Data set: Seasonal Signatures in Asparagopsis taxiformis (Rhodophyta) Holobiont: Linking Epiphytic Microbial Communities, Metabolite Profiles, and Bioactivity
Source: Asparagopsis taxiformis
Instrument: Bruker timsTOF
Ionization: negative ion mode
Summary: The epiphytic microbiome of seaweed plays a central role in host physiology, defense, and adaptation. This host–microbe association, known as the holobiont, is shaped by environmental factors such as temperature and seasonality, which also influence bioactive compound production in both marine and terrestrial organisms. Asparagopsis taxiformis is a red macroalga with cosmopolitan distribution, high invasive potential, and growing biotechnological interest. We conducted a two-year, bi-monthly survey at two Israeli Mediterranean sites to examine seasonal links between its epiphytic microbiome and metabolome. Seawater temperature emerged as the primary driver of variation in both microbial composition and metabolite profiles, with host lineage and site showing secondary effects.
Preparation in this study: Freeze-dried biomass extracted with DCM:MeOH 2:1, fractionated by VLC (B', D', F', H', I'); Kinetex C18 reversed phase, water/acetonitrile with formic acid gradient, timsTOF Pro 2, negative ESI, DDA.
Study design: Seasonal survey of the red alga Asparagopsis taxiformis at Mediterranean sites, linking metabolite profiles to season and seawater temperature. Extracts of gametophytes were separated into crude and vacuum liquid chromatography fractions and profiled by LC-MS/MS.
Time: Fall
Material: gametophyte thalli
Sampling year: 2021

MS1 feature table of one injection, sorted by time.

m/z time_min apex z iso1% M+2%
180.8423 0.42 2.0e4 - - -
178.8444 0.42 2.0e4 - - -
182.8250 0.47 2.6e5 - - -
180.8271 0.47 1.4e5 - - -
184.8229 0.47 1.3e5 - - -
160.8431 0.47 5.8e4 - - -
199.9930 0.47 5.0e4 - - -
201.9910 0.47 5.0e4 - - -
281.9174 0.47 5.0e4 - - -
177.8697 0.47 5.0e4 - - -
274.8227 0.47 4.8e4 - - -
276.8205 0.47 4.7e4 - - -
198.8868 0.47 4.7e4 - - -
253.0932 0.47 3.1e4 - - -
279.7781 0.47 3.0e4 - - -
158.8452 0.47 2.8e4 - - -
281.7762 0.47 2.7e4 - - -
162.8411 0.47 2.7e4 - - -
175.8717 0.47 2.6e4 - - -
179.8677 0.47 2.5e4 - - -
333.0196 0.47 2.4e4 - - -
279.9193 0.47 2.4e4 - - -
335.0176 0.47 2.4e4 - - -
283.9153 0.47 2.3e4 - - -
278.8180 0.47 1.9e4 - - -
272.8247 0.47 1.7e4 - - -
141.0171 0.47 1.6e4 - - -
257.7963 0.47 1.2e4 - - -
264.7494 0.47 8.5e3 - - -
212.9512 0.47 8.2e3 - - -
222.9072 0.47 7.8e3 - - -
220.9092 0.47 6.9e3 - - -
172.8431 0.50 1.1e7 1 1 49
170.8450 0.50 5.8e6 1 1 -
216.8329 0.50 3.4e6 1 2 56
262.8385 0.50 1.9e6 1 3 48
214.8350 0.50 1.7e6 1 2 -
260.8405 0.50 9.1e5 1 3 -
244.8279 0.50 4.4e5 1 3 46
242.8300 0.50 2.2e5 - - -
490.6629 0.50 1.6e5 - - -
344.7628 0.50 1.3e5 - - -
508.6733 0.50 1.3e5 - - -
342.7649 0.50 1.3e5 - - -
488.6649 0.50 1.1e5 - - -
128.8933 0.50 1.0e5 - - -
492.6609 0.50 1.0e5 - - -
506.6756 0.50 9.1e4 - - -
510.6713 0.50 8.9e4 - - -
346.7369 0.50 8.6e4 1 4 99
126.8956 0.50 8.0e4 - - -
218.8489 0.50 8.0e4 - - -
124.9914 0.50 5.5e4 - - -
526.6842 0.50 5.0e4 - - -
434.6729 0.50 4.9e4 - - -
340.7670 0.50 4.4e4 - - -
196.8891 0.50 4.3e4 - - -
346.7608 0.50 4.2e4 - - -
220.8467 0.50 3.9e4 - - -
364.7468 0.50 3.7e4 - - -
530.6559 0.50 3.5e4 - - -
344.7397 0.50 3.5e4 - - -
366.7445 0.50 3.5e4 - - -
218.8888 0.50 3.3e4 - - -
436.6709 0.50 3.2e4 - - -
524.6862 0.50 3.2e4 - - -
528.6818 0.50 3.1e4 - - -
486.6667 0.50 2.8e4 - - -
512.6451 0.50 2.8e4 - - -
130.8906 0.50 2.6e4 - - -
350.7326 0.50 2.5e4 - - -
110.9757 0.50 2.5e4 - - -
494.6592 0.50 2.5e4 - - -
362.7504 0.50 2.4e4 - - -
532.6537 0.50 2.3e4 - - -
512.6691 0.50 2.2e4 - - -
200.8664 0.50 2.1e4 - - -
257.1033 0.50 2.1e4 - - -
198.8683 0.50 1.9e4 - - -
514.6429 0.50 1.9e4 - - -
300.7935 0.50 1.9e4 - - -
142.9173 0.50 1.8e4 - - -
140.9192 0.50 1.6e4 - - -
450.6421 0.50 1.6e4 - - -
160.9219 0.50 1.5e4 - - -
162.9199 0.50 1.4e4 - - -
190.8964 0.50 1.4e4 - - -
192.8943 0.50 1.4e4 - - -
362.7980 0.50 1.3e4 - - -
318.7414 0.50 1.3e4 - - -
468.6527 0.50 1.3e4 - - -
326.8328 0.50 1.3e4 - - -
320.7391 0.50 1.3e4 - - -
200.8785 0.50 1.2e4 - - -
368.7425 0.50 1.1e4 - - -
220.8862 0.50 1.1e4 - - -
448.6438 0.50 1.0e4 - - -
120.9698 0.50 9.1e3 - - -
470.6510 0.50 8.9e3 - - -
356.8057 0.50 7.7e3 - - -
324.8347 0.50 6.7e3 - - -
364.7955 0.50 6.5e3 - - -
406.7586 0.50 6.4e3 - - -
174.9389 0.50 6.2e3 - - -
326.7525 0.50 5.9e3 - - -
138.9223 0.50 5.6e3 - - -
202.8984 0.50 5.2e3 - - -
103.0037 0.50 5.1e3 - - -
154.9308 0.50 4.8e3 - - -
204.8967 0.50 4.6e3 - - -
222.8903 0.50 4.5e3 - - -
294.8021 0.50 4.0e3 - - -
136.9243 0.50 3.9e3 - - -
206.9602 0.50 3.4e3 - - -
220.8293 0.53 2.6e5 - - -
181.0539 0.53 9.5e4 - - -
179.0383 0.53 7.8e4 - - -
266.8173 0.53 5.1e4 - - -
442.6778 0.53 2.8e4 - - -
243.1602 0.53 2.3e4 - - -
440.6800 0.53 2.0e4 - - -
444.6760 0.53 1.8e4 - - -
310.8073 0.53 1.6e4 - - -
302.7895 0.53 1.5e4 - - -
360.7540 0.53 1.1e4 - - -
157.0869 0.53 1.0e4 - - -
522.5865 0.53 8.3e3 - - -
328.8306 0.53 6.7e3 - - -
167.1075 0.53 6.2e3 - - -
211.0975 0.53 5.9e3 - - -
192.9912 0.53 5.6e3 - - -
129.0558 0.53 5.4e3 - - -
446.6744 0.53 4.6e3 - - -
316.7425 0.53 3.8e3 - - -
134.9855 0.56 1.8e4 - - -
304.7860 0.56 9.9e3 - - -
118.9117 0.56 9.3e3 - - -
120.9098 0.56 9.2e3 - - -
520.5888 0.56 7.9e3 - - -
136.9825 0.56 6.8e3 - - -
394.7219 0.56 5.2e3 - - -
126.9049 0.59 1.5e6 - - -
380.7141 0.59 2.7e5 - - -
390.7503 0.59 3.0e4 - - -
230.8111 0.59 2.2e4 - - -
228.8132 0.59 2.0e4 - - -
388.7526 0.59 1.6e4 - - -
392.7488 0.59 1.6e4 - - -
247.9793 0.59 1.4e4 - - -
188.9055 0.63 1.6e4 - - -
200.8379 0.63 6.2e3 - - -
271.8440 0.63 6.2e3 - - -
375.8915 0.63 6.2e3 - - -
254.8178 0.63 4.7e3 - - -
166.8975 0.63 3.5e3 - - -
226.8305 0.66 1.7e4 - - -
337.7402 0.68 4.1e3 - - -
358.8223 0.68 3.6e3 - - -
360.8198 0.71 6.9e3 - - -
390.6619 0.71 4.8e3 - - -
276.7995 0.74 9.3e4 - - -
168.9466 0.74 3.4e4 - - -
438.6499 0.74 1.7e4 - - -
436.6491 0.74 5.2e3 - - -
563.5537 0.74 3.8e3 - - -
170.9437 0.76 2.3e4 - - -
440.6452 0.76 6.7e3 - - -
362.8178 0.76 3.5e3 - - -
201.0257 0.78 1.1e4 1 20 -
214.8939 0.83 5.6e4 1 5 -
212.8962 0.83 4.2e4 1 5 -
258.8437 0.91 3.5e5 1 4 -
256.8458 0.91 1.7e5 - - -
444.6434 0.92 3.8e3 - - -
257.8493 0.96 7.6e3 - - -
217.0033 1.31 9.4e3 - - -
141.0170 3.21 4.8e3 - - -
243.1603 4.00 7.7e3 1 15 -
420.1874 4.29 3.4e3 - - -
222.9151 4.32 4.4e3 - - -
275.0113 4.34 6.1e3 - - -
273.0135 4.34 6.0e3 - - -
207.1029 4.65 4.6e3 - - -
280.8283 4.77 2.1e4 - - -
440.6629 4.77 9.6e3 - - -
282.8264 4.77 9.5e3 - - -
442.6610 4.77 6.6e3 - - -
438.6648 4.77 6.4e3 - - -
278.8302 4.79 1.1e4 - - -
209.1550 4.86 4.1e3 - - -
330.7210 4.88 9.8e3 - - -
328.7233 4.90 2.0e4 - - -
326.7254 4.92 1.7e4 - - -
324.7275 4.92 5.4e3 - - -
181.1346 5.05 1.7e5 1 11 -
374.8353 5.08 5.2e3 - - -
180.8271 5.10 8.0e3 - - -
182.8250 5.12 1.6e4 - - -
184.8230 5.14 9.4e3 - - -
138.9401 5.16 1.5e4 - - -
